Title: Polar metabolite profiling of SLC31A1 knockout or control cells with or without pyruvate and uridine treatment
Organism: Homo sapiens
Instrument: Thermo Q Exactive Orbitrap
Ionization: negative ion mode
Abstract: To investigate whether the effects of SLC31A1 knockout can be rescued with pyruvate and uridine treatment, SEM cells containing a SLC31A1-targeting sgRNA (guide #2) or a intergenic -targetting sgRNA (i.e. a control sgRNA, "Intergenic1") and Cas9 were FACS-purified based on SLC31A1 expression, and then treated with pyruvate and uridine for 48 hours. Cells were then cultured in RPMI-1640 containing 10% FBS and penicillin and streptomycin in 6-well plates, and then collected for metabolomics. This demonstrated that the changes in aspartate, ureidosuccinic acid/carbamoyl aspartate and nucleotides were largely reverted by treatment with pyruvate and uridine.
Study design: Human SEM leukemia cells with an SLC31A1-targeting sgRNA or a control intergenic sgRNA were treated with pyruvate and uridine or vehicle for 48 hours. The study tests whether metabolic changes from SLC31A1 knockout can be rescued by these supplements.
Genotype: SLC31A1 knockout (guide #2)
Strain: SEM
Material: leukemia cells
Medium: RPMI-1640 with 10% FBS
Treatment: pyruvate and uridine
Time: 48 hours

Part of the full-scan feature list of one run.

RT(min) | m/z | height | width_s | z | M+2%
10.52 | 149.009 | 1.7e5 | 12 | - | -
10.52 | 197.009 | 1.4e5 | 8 | - | -
10.52 | 539.070 | 1.3e5 | 16 | - | -
10.52 | 276.044 | 1.2e5 | 9 | - | -
10.52 | 266.088 | 1.1e5 | 12 | - | -
10.52 | 319.068 | 9.5e4 | 11 | - | -
10.52 | 392.092 | 8.3e4 | 8 | - | -
10.52 | 519.100 | 8.1e4 | 17 | - | -
10.52 | 328.938 | 8.0e4 | 17 | - | -
10.52 | 599.111 | 7.8e4 | 18 | - | -
10.54 | 378.017 | 9.7e4 | 8 | - | -
10.54 | 386.016 | 9.6e4 | 11 | - | -
10.55 | 247.046 | 5.3e5 | 15 | 1 | 17
10.55 | 249.062 | 1.7e5 | 14 | - | -
10.55 | 365.074 | 1.6e5 | 26 | - | -
10.55 | 338.074 | 1.5e5 | 11 | - | -
10.55 | 580.106 | 7.7e4 | 11 | - | -
10.57 | 257.982 | 1.0e6 | 3 | - | -
10.57 | 157.012 | 5.8e5 | 15 | - | -
10.57 | 391.033 | 3.9e5 | 4 | - | -
10.57 | 165.020 | 3.6e5 | 514 | - | -
10.57 | 197.978 | 2.6e5 | 24 | - | -
10.57 | 503.055 | 2.5e5 | 5 | - | -
10.57 | 350.042 | 2.4e5 | 36 | - | -
10.57 | 409.044 | 2.1e5 | 4 | - | -
10.57 | 459.001 | 1.7e5 | 12 | - | -
10.57 | 326.974 | 1.7e5 | 25 | - | -
10.57 | 357.970 | 1.5e5 | 15 | - | -
10.57 | 259.985 | 1.5e5 | 6 | - | -
10.57 | 305.033 | 1.4e5 | 6 | - | -
10.57 | 307.989 | 1.3e5 | 4 | - | -
10.57 | 185.987 | 1.3e5 | 32 | - | -
10.57 | 333.028 | 1.1e5 | 5 | - | -
10.57 | 161.036 | 1.1e5 | 36 | - | -
10.57 | 422.788 | 9.7e4 | 9 | - | -
10.57 | 667.023 | 8.5e4 | 8 | - | -
10.57 | 319.048 | 7.7e4 | 3 | - | -
10.60 | 135.024 | 1.4e6 | 11 | - | -
10.60 | 261.025 | 7.5e5 | 12 | 1 | -
10.60 | 134.987 | 6.0e5 | 6 | - | -
10.60 | 452.993 | 1.4e5 | 17 | - | -
10.60 | 207.093 | 1.2e5 | 6 | - | -
10.60 | 423.254 | 1.0e5 | 28 | - | -
10.60 | 242.176 | 8.9e4 | 17 | - | -
10.60 | 531.084 | 8.7e4 | 18 | 1 | -
10.60 | 399.058 | 8.5e4 | 12 | - | -
10.60 | 297.047 | 7.9e4 | 8 | - | -
10.60 | 272.041 | 7.9e4 | 12 | - | -
10.62 | 423.071 | 3.4e5 | 6 | - | -
10.62 | 536.959 | 1.0e5 | 10 | - | -
10.62 | 437.019 | 1.5e6 | 14 | - | -
10.62 | 88.988 | 1.3e6 | 11 | - | -
10.62 | 99.009 | 9.0e5 | 6 | - | -
10.62 | 112.988 | 4.1e5 | 12 | - | -
10.62 | 273.025 | 4.0e5 | 20 | - | -
10.62 | 148.994 | 2.6e5 | 246 | - | -
10.62 | 467.085 | 2.5e5 | 20 | - | -
10.62 | 291.036 | 2.0e5 | 32 | - | -
10.62 | 74.001 | 1.6e5 | 9 | - | -
10.62 | 445.054 | 1.5e5 | 9 | - | -
10.62 | 228.984 | 1.5e5 | 6 | - | -
10.62 | 118.030 | 1.3e5 | 88 | - | -
10.62 | 107.991 | 1.1e5 | 8 | - | -
10.62 | 308.052 | 7.8e4 | 12 | - | -
10.64 | 422.964 | 2.9e5 | 23 | 1 | -
10.65 | 135.025 | 1.4e6 | 12 | - | -
10.65 | 217.036 | 1.4e6 | 17 | 1 | -
10.65 | 135.071 | 7.5e5 | 11 | - | -
10.65 | 332.063 | 3.7e5 | 14 | - | -
10.65 | 135.022 | 3.1e5 | 17 | - | -
10.65 | 438.982 | 2.6e5 | 15 | 1 | -
10.65 | 534.969 | 1.8e5 | 14 | 1 | -
10.65 | 647.007 | 1.6e5 | 9 | - | -
10.65 | 207.095 | 1.3e5 | 11 | - | -
10.65 | 86.001 | 1.3e5 | 8 | - | -
10.65 | 310.989 | 1.1e5 | 20 | - | -
10.65 | 439.024 | 9.2e4 | 9 | - | -
10.67 | 423.082 | 2.6e5 | 23 | - | -
10.67 | 422.978 | 2.3e5 | 23 | - | -
10.67 | 422.947 | 1.0e5 | 21 | - | -
10.67 | 422.088 | 7.6e4 | 8 | - | -
10.67 | 195.051 | 2.3e5 | 17 | - | -
10.67 | 182.997 | 1.6e5 | 6 | - | -
10.67 | 129.039 | 9.3e4 | 6 | - | -
10.67 | 466.091 | 8.3e4 | 21 | - | -
10.67 | 261.966 | 8.2e4 | 5 | - | -
10.67 | 625.110 | 7.6e4 | 36 | - | -
10.70 | 311.062 | 9.1e5 | 17 | 1 | -
10.70 | 134.989 | 8.6e5 | 18 | - | -
10.70 | 365.085 | 4.3e5 | 23 | 1 | -
10.70 | 135.038 | 3.9e5 | 12 | - | -
10.70 | 135.014 | 2.8e5 | 14 | - | -
10.70 | 438.023 | 1.8e5 | 15 | - | -
10.70 | 197.009 | 1.6e5 | 14 | - | -
10.70 | 207.001 | 1.4e5 | 8 | - | -
10.70 | 105.758 | 1.4e5 | 18 | - | -
10.70 | 154.995 | 1.4e5 | 9 | - | -
10.70 | 199.171 | 1.3e5 | 53 | - | -
10.70 | 172.026 | 9.2e4 | 8 | - | -
10.70 | 263.089 | 8.1e4 | 6 | - | -
